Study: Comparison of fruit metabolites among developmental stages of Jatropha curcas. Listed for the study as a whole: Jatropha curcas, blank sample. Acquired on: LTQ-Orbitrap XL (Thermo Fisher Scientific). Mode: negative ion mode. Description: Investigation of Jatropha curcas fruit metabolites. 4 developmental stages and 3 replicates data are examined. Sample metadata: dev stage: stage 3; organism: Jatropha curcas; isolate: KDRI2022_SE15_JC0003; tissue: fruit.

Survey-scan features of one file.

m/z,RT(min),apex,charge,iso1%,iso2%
1161.088,24.16,2.5e5,1,59,-
671.086,24.19,8.0e4,-,-,-
577.184,24.19,8.0e4,-,-,-
617.113,24.21,5.3e5,1,39,-
355.103,24.21,2.2e5,-,-,-
580.040,24.21,1.5e5,-,-,-
398.035,24.21,1.4e5,-,-,-
754.124,24.21,1.0e5,-,-,-
371.016,24.21,8.6e4,-,-,-
257.139,24.21,8.5e4,-,-,-
684.149,24.21,8.0e4,-,-,-
489.029,24.24,5.3e5,2,52,-
419.191,24.24,1.2e5,-,-,-
179.052,24.27,1.2e5,-,-,-
480.024,24.27,1.1e5,2,54,-
179.051,24.27,7.9e4,-,-,-
405.175,24.33,1.2e5,-,-,-
241.144,24.33,1.1e5,-,-,-
366.046,24.33,8.9e4,-,-,-
350.109,24.33,7.4e4,-,-,-
1052.287,24.33,6.7e4,-,-,-
208.054,24.36,3.4e5,-,-,-
349.055,24.36,1.5e5,-,-,-
652.159,24.36,1.3e5,-,-,-
474.060,24.36,8.2e4,-,-,-
179.045,24.36,8.2e4,-,-,-
523.018,24.36,8.1e4,-,-,-
583.107,24.39,2.0e5,-,-,-
481.134,24.45,3.7e5,1,27,-
435.128,24.45,1.4e5,-,-,-
179.053,24.45,1.1e5,-,-,-
837.094,24.45,6.7e4,2,88,-
179.059,24.48,1.9e5,-,-,-
683.144,24.48,1.1e5,-,-,-
472.044,24.48,1.0e5,-,-,-
377.050,24.51,2.1e5,2,33,-
791.084,24.51,1.1e5,-,-,-
1161.087,24.57,3.0e5,1,56,22
242.051,24.57,2.1e5,-,-,-
580.040,24.60,1.5e5,2,67,-
383.011,24.60,7.3e4,-,-,-
437.053,24.63,3.6e5,-,-,-
252.098,24.63,6.6e4,-,-,-
279.090,24.69,1.8e5,-,-,-
191.035,24.69,7.3e4,-,-,-
433.112,24.75,1.1e5,-,-,-
603.243,24.75,6.7e4,-,-,-
339.217,24.78,7.0e5,1,15,-
453.055,24.78,3.4e5,2,53,-
279.123,24.78,2.5e5,-,-,-
325.129,24.78,1.9e5,1,16,-
581.186,24.78,1.6e5,-,-,-
649.249,24.78,1.2e5,-,-,-
397.077,24.81,4.9e5,1,19,-
493.228,24.81,1.7e5,-,-,-
713.155,24.81,9.7e4,-,-,-
221.962,24.84,2.9e5,-,-,-
225.057,24.84,1.7e5,-,-,-
451.040,24.84,1.3e5,2,42,-
431.097,24.84,7.8e4,-,-,-
179.052,24.87,1.2e5,-,-,-
285.170,24.95,7.8e4,-,-,-
244.985,24.98,6.6e5,-,-,-
199.076,25.01,7.9e4,-,-,-
649.248,25.04,1.1e5,-,-,-
386.075,25.04,8.1e4,-,-,-
437.053,25.07,3.4e5,1,23,-
179.052,25.13,1.1e5,-,-,-
180.989,25.16,3.8e5,-,-,-
174.956,25.16,7.0e4,-,-,-
697.139,25.19,6.8e5,1,39,-
179.058,25.19,1.6e5,-,-,-
493.227,25.19,1.3e5,-,-,-
164.950,25.22,2.1e5,-,-,-
249.032,25.25,8.8e4,-,-,-
572.064,25.28,1.3e5,-,-,-
699.217,25.28,8.7e4,-,-,-
649.248,25.31,1.6e5,-,-,-
509.201,25.31,1.5e5,-,-,-
322.122,25.31,1.4e5,-,-,-
162.049,25.34,2.5e5,-,-,-
577.237,25.49,6.9e4,-,-,-
225.056,25.52,1.4e5,-,-,-
515.248,25.52,1.2e5,-,-,-
411.097,25.52,8.9e4,-,-,-
187.097,25.60,2.8e5,-,-,-
493.227,25.69,1.5e5,-,-,-
167.035,25.69,1.1e5,-,-,-
415.102,25.72,3.9e5,1,18,-
408.165,25.75,1.1e5,-,-,-
199.069,25.75,7.3e4,-,-,-
694.278,25.75,7.1e4,-,-,-
525.232,25.75,6.8e4,-,-,-
225.064,25.81,2.6e5,1,11,-
921.061,25.81,7.2e4,-,-,-
601.118,25.84,2.9e5,1,32,-
541.074,25.87,2.9e5,-,-,-
1057.207,25.87,2.4e5,-,-,-
239.128,25.87,2.1e5,-,-,-
343.045,25.90,5.0e5,1,18,-
